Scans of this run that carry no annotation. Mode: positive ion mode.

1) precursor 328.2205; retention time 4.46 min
intense [> 50 %]: 169.128
moderate [15–50 %]: 158.091 160.070 170.076 179.076 198.071
faint [≤ 15 %]: 136.070 152.065 168.075 171.073 172.128 173.123 183.144 185.102

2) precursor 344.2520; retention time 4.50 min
intense [> 50 %]: 197.124
moderate [15–50 %]: 129.060 183.144 185.160
faint [≤ 15 %]: 118.080 169.128 184.147 186.163 198.127 213.155 231.166 245.182

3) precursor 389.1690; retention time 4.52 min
intense [> 50 %]: 245.124 246.109 329.147
moderate [15–50 %]: 197.123 200.123 227.114 228.098 255.109 257.125 259.104 283.141 330.150 343.163
faint [≤ 15 %]: 136.069

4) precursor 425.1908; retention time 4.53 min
intense [> 50 %]: 232.113 263.136 305.147 343.163 389.169
moderate [15–50 %]: 112.070 150.086 196.092 214.103 216.118 244.093 259.141 292.116 390.172

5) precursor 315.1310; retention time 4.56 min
intense [> 50 %]: 167.055 211.082 247.083 283.105
moderate [15–50 %]: 120.075 235.082 236.089 239.077 265.094 284.108
faint [≤ 15 %]: 185.066 195.050 212.085 222.074

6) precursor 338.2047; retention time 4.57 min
intense [> 50 %]: 161.102 183.144 320.195
moderate [15–50 %]: 144.096 175.117 179.113 194.112 197.123 218.063 240.119
faint [≤ 15 %]: 134.090 162.106 231.108 274.188

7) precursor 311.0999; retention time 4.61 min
intense [> 50 %]: 247.083 249.098 265.094 275.079 311.100
moderate [15–50 %]: 120.075 211.082 231.088 248.089 250.102 276.082 283.105
faint [≤ 15 %]: 219.087 267.110

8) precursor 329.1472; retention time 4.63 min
intense [> 50 %]: 136.070 158.091 160.070
moderate [15–50 %]: 170.055 202.082 222.108 250.104
faint [≤ 15 %]: 141.097 161.073 168.075 169.092 178.117 211.103 274.105

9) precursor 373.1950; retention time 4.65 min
intense [> 50 %]: 214.103 216.118 230.134
faint [≤ 15 %]: 163.081 188.123 194.112 211.139 212.123 214.139 215.107 217.122 231.138 299.172 359.195

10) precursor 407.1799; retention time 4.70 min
intense [> 50 %]: 230.134 273.120 292.115 361.174
moderate [15–50 %]: 212.123 274.123 323.194 362.177
faint [≤ 15 %]: 164.101 196.128 214.103 246.108 371.215 389.169

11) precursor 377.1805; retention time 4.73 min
intense [> 50 %]: 194.113 214.103 331.174
moderate [15–50 %]: 183.144 215.106 216.118 230.134
faint [≤ 15 %]: 195.116 196.128 210.083 218.088 263.136 332.178 377.180

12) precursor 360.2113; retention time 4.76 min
intense [> 50 %]: 180.097 194.112
moderate [15–50 %]: 199.175 344.194
faint [≤ 15 %]: 181.100 195.116 199.082 200.086 201.119 204.096 217.129 240.119 245.182 313.162

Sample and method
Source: Aspergillus fumigatus
Mass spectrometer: impact II
Sample: medium: YPD; strain: CBS144.89
Data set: Aspergillus fumigatus CBS144.89 in different media
Keywords: Aspergillus fumigatus, Aspergillus, Aspergillus nidulans FGSC A4
Accession: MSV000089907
